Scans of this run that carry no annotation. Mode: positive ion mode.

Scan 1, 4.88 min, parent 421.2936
ProductMz  I
147.114  14.8
149.131  49.9
150.136  12.7
153.128  25.1
163.149  32.3
177.162  22.6
181.162  13.8
183.139  14.6
191.179  23.1
195.137  12.2
195.173  14.6
201.147  13.3
209.189  11.6
237.146  58.7
247.243  35.8
251.163  89.8
252.163  15.1
265.178  100.0
265.253  64.7
266.182  13.3
266.254  13.6
279.194  13.3
283.263  22.8
293.248  11.1
359.295  11.8
364.359  36.3
365.363  16.7
421.293  78.8

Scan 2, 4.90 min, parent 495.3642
ProductMz  I
209.117  7.8
223.097  6.0
223.129  7.4
225.144  6.4
237.114  5.7
237.144  47.6
239.162  8.0
251.161  24.2
252.163  10.6
253.179  13.8
265.177  64.3
266.181  12.4
269.137  15.6
279.194  27.6
280.199  6.4
293.208  19.5
307.224  14.5
308.224  8.6
321.240  6.9
322.245  6.5
363.250  22.0
364.251  6.3
421.293  9.0
435.308  100.0
436.313  29.0
492.375  7.3
493.378  34.9
495.366  80.7

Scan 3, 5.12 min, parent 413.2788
ProductMz  I
147.117  4.3
149.132  6.8
153.127  9.6
155.105  7.5
164.033  5.5
165.126  6.2
169.121  5.3
173.117  4.6
183.137  8.2
187.132  4.7
201.148  4.5
335.255  6.8
375.288  19.1
376.290  6.4
377.303  100.0
378.306  22.1

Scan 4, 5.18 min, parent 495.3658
ProductMz  I
147.117  9.2
149.024  15.3
153.127  5.9
157.121  7.2
163.147  6.0
181.156  9.3
202.084  10.5
207.175  7.5
209.118  6.8
211.130  5.9
221.149  6.7
237.146  36.4
251.163  18.7
259.239  6.5
265.175  14.7
277.247  8.1
279.195  11.6
281.176  13.9
293.209  13.7
307.225  5.8
321.240  8.0
323.255  8.6
421.292  12.0
435.309  86.1
436.309  32.5
437.327  9.4
493.386  71.9
495.366  100.0

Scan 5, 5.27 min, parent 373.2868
ProductMz  I
147.117  16.4
149.135  6.6
151.111  5.7
161.130  7.9
163.145  4.6
165.126  9.0
168.138  5.1
183.136  5.7
201.148  11.3
245.151  4.6
259.243  8.2
285.011  15.7
298.311  10.5
333.241  100.0
334.244  14.2
355.264  12.3
356.264  8.0

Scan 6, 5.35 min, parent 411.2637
ProductMz  I
249.144  6.0
333.239  10.8
375.287  100.0
376.291  22.6
377.302  45.6
378.306  5.4
411.265  7.8

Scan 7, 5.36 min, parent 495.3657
ProductMz  I
149.023  19.5
157.121  15.6
163.149  18.0
189.016  17.0
195.099  18.9
197.115  15.6
237.146  51.3
239.161  44.1
251.161  87.3
252.164  19.5
265.177  43.9
279.194  17.0
281.171  24.8
293.208  27.7
301.143  20.9
307.224  36.3
321.241  30.8
323.255  18.1
345.130  21.0
387.178  54.1
421.293  100.0
422.296  41.4
435.310  41.9
457.259  58.8
463.335  26.9
493.355  91.6
493.382  78.0
495.367  81.6

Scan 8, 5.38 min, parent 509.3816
ProductMz  I
157.121  6.9
165.129  5.8
209.116  6.8
223.130  9.8
225.146  6.4
237.146  55.0
239.159  5.7
251.161  42.9
252.163  6.9
265.177  91.6
266.181  15.3
267.192  41.5
268.197  10.9
279.192  24.7
280.195  6.9
281.211  8.9
293.209  19.3
295.226  10.0
307.224  29.4
308.225  7.0
321.240  18.8
322.243  18.8
435.310  14.1
449.324  100.0
450.328  36.7
506.390  28.8
507.367  51.5
509.380  49.6

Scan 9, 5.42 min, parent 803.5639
ProductMz  I
235.130  5.5
249.146  5.1
375.287  86.4
376.290  24.1
377.302  64.0
378.306  15.8
411.264  100.0
412.266  31.0
413.266  64.9
414.269  14.6
415.276  8.9
437.324  14.6
451.341  4.8

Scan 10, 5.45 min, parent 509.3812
ProductMz  I
171.102  4.3
223.129  4.9
225.145  4.4
237.146  41.2
238.148  5.2
251.162  42.6
252.163  5.7
265.177  59.4
266.180  10.7
267.191  4.6
279.193  32.2
280.197  6.2
293.209  19.2
294.211  6.8
295.225  11.0
307.224  29.5
308.228  4.9
321.240  10.2
407.275  4.2
435.311  7.7
449.324  100.0
450.328  27.1
451.334  4.3
507.367  6.8
507.402  7.5
509.381  23.4

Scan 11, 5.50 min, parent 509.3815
ProductMz  I
153.127  5.3
209.117  6.4
215.202  9.9
223.131  5.2
235.060  6.6
237.145  48.6
238.149  5.8
239.163  5.2
251.162  52.0
252.165  11.0
253.140  8.0
265.177  25.3
279.192  25.7
293.208  35.5
294.213  6.5
295.225  6.1
307.223  21.3
308.227  4.3
321.239  7.7
407.277  4.9
435.305  13.5
436.314  6.6
449.324  100.0
450.327  25.7
451.335  5.7
507.362  17.6
507.401  10.9
509.382  39.4

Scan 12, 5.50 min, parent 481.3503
ProductMz  I
147.115  4.3
149.131  4.5
163.146  3.9
167.144  3.5
175.149  2.5
181.083  2.6
183.139  4.6
184.168  2.7
197.114  4.2
201.151  3.5
211.130  8.4
225.145  8.4
237.147  7.9
239.160  4.3
251.167  4.6
253.176  2.5
265.176  3.8
279.196  5.4
281.171  2.5
293.248  6.1
295.147  2.5
307.224  3.5
324.326  3.4
379.246  3.0
478.359  5.9
479.341  22.6
479.368  29.1
481.351  100.0

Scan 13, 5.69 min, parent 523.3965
ProductMz  I
239.161  7.5
251.163  47.3
252.164  8.3
265.178  100.0
266.181  17.1
279.193  19.3
281.209  7.1
293.209  28.3
295.224  12.2
307.224  40.7
308.230  7.3
321.240  9.2
353.307  6.6
449.323  7.4
463.339  70.6
464.342  23.5
489.355  5.0
520.403  4.3
521.385  10.8
523.396  21.6

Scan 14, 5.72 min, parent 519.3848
ProductMz  I
147.117  5.4
149.134  6.9
153.126  17.8
181.156  4.2
183.138  5.6
187.134  6.2
201.148  6.4
237.146  6.8
239.163  6.6
251.162  65.8
265.177  54.6
267.159  5.7
279.192  7.5
281.208  6.1
293.209  26.6
293.246  4.8
295.228  6.5
307.224  27.5
321.239  8.3
323.255  4.2
333.238  4.3
421.293  7.0
449.323  5.7
463.339  100.0
517.384  36.1

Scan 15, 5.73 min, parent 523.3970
ProductMz  I
209.115  4.1
237.145  6.5
251.161  56.4
252.164  9.1
265.177  46.7
266.179  7.7
279.194  8.5
281.213  4.5
293.209  24.1
294.211  4.6
295.225  6.4
307.226  24.4
309.237  4.7
321.238  8.7
353.304  12.1
357.276  4.3
359.292  7.2
449.324  13.3
450.328  5.3
463.340  100.0
464.343  32.6
465.346  6.5
489.354  10.3
521.381  12.7
521.420  9.0
523.394  21.0

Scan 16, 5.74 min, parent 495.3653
ProductMz  I
161.131  0.8
163.146  0.9
183.099  1.6
197.114  1.3
208.144  2.2
211.130  1.9
222.157  2.0
225.146  9.3
226.150  1.6
237.146  8.3
238.148  1.1
239.161  11.9
240.166  1.6
251.161  6.2
279.192  8.3
280.195  1.2
293.209  5.1
294.209  0.9
295.156  1.0
393.261  3.5
394.260  1.3
435.308  1.3
451.302  1.1
453.320  1.4
492.375  2.4
493.355  4.7
493.381  5.2
495.366  100.0

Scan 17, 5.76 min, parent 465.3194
ProductMz  I
149.132  3.8
155.030  13.8
155.108  3.5
163.150  4.0
169.130  3.0
177.164  3.9
195.098  5.5
207.140  2.7
209.112  3.0
235.128  3.2
251.162  42.1
252.166  4.9
265.178  53.1
266.182  8.5
279.192  10.6
280.202  4.3
281.145  2.8
293.249  4.3
333.279  5.7
337.273  7.3
338.277  3.0
361.306  40.3
362.313  19.3
386.346  3.2
423.275  11.9
463.199  2.8
463.339  45.9
465.322  100.0

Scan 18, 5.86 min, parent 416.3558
ProductMz  I
147.120  6.1
149.023  6.7
161.133  6.1
162.092  5.5
163.149  5.5
170.153  4.6
338.341  100.0
339.347  24.1
340.357  21.5
341.359  8.0
413.325  4.5
414.321  5.2
416.352  5.8

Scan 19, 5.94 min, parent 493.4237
ProductMz  I
155.031  13.4
361.308  14.1
362.308  4.2
449.323  6.5
491.370  100.0

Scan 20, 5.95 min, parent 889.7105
ProductMz  I
265.176  5.9
366.373  7.1
433.328  6.9
449.361  5.3
465.355  10.9
477.356  8.4
479.371  100.0
480.374  26.1
481.377  4.9
527.314  8.1

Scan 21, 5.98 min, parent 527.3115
ProductMz  I
155.030  18.9
155.106  4.5
185.117  12.8
203.128  22.4
277.252  4.1
359.293  100.0
360.296  21.6
361.300  5.4
377.303  42.7
378.308  10.0
450.329  4.1
485.267  6.2
489.357  16.3
490.354  5.4
524.401  11.7
525.408  6.4
527.313  31.8

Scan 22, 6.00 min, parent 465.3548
ProductMz  I
147.117  5.3
149.132  15.4
153.128  13.5
155.107  15.1
159.091  17.1
170.118  5.9
170.153  10.5
173.115  12.2
174.092  6.4
181.083  5.3
182.155  7.3
183.151  6.4
193.082  6.2
223.094  7.2
223.205  9.4
225.047  9.4
235.136  6.1
254.247  8.6
263.236  6.2
265.176  5.6
268.264  9.0
295.156  5.0
299.063  9.7
305.137  5.1
373.316  5.1
462.370  7.5
463.352  17.9
465.356  100.0

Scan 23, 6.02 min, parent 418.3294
ProductMz  I
149.022  17.9
149.131  3.4
162.091  3.4
187.148  3.0
318.275  3.1
338.343  4.2
361.236  2.6
415.379  3.4
416.370  3.7
416.427  3.8
418.331  100.0

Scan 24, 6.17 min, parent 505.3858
ProductMz  I
155.033  1.3
167.086  0.8
169.047  1.0
177.086  0.5
181.086  1.3
183.100  1.7
209.114  2.6
245.226  0.6
251.160  0.7
263.236  1.1
309.202  1.5
359.293  3.0
360.296  0.9
361.308  0.7
375.321  1.1
377.268  0.9
391.286  0.5
463.339  3.7
464.346  1.5
465.320  1.2
465.360  1.0
503.373  3.7
505.387  100.0

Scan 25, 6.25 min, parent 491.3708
ProductMz  I
155.105  9.3
158.154  4.2
169.123  4.1
173.119  5.4
184.170  5.4
195.097  4.3
209.075  4.0
212.166  6.4
223.131  6.8
237.146  100.0
238.150  11.1
268.263  6.2
279.192  8.4
488.357  4.1
489.356  5.8
489.416  7.9
491.369  60.4

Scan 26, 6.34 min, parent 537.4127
ProductMz  I
237.147  4.0
251.161  4.2
253.178  6.0
265.178  4.3
267.193  4.7
279.190  3.9
281.208  5.5
293.209  3.5
307.224  5.3
435.309  3.6
493.351  7.6
494.350  2.7
534.426  2.5
535.396  54.0
537.412  100.0

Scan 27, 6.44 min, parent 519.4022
ProductMz  I
151.105  4.0
152.061  4.8
161.134  4.3
163.150  3.3
165.075  4.4
167.084  47.0
168.088  4.6
175.151  4.0
184.175  4.6
197.114  6.5
225.040  4.4
245.229  4.8
253.142  6.5
259.199  3.2
263.241  4.2
277.255  3.6
281.049  5.2
299.066  6.4
300.062  3.2
309.207  12.1
347.291  4.5
391.282  16.5
392.284  4.3
461.365  3.4
477.361  3.6
479.373  5.0
517.372  55.4
519.406  100.0

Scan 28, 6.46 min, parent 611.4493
ProductMz  I
149.133  7.6
151.072  22.6
155.067  8.3
165.086  10.1
166.094  6.9
179.104  39.5
183.139  7.2
193.121  29.6
207.136  24.1
208.141  9.1
222.159  61.7
223.163  6.8
236.174  39.7
237.179  11.9
250.192  6.3
265.179  9.0
293.247  8.9
309.203  40.1
323.218  36.9
336.225  6.3
337.238  6.6
435.344  48.1
436.347  12.0
573.450  29.7
574.453  9.0
575.431  21.4
608.456  21.5
609.471  100.0

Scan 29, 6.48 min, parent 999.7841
ProductMz  I
355.263  5.8
531.485  4.4
533.392  11.5
545.406  7.4
547.398  100.0
548.407  31.7
549.442  21.4
550.460  4.1
579.429  8.3
580.425  4.1
997.669  8.8

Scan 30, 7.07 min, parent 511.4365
ProductMz  I
149.130  5.3
153.124  4.9
156.138  7.7
169.121  5.5
183.139  11.3
198.185  7.7
201.149  5.6
212.200  100.0
213.204  17.9
230.210  20.4
231.215  5.1
240.232  4.8
251.236  4.4
256.266  4.9

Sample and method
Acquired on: maXis
Run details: run type: standard; method: LC-MS/MS, maXis Q-ToF, positive mode; material: synthetic acyl ester mixture with fatty acid C19:1
Data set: Synthetic mixtures of acyl esters
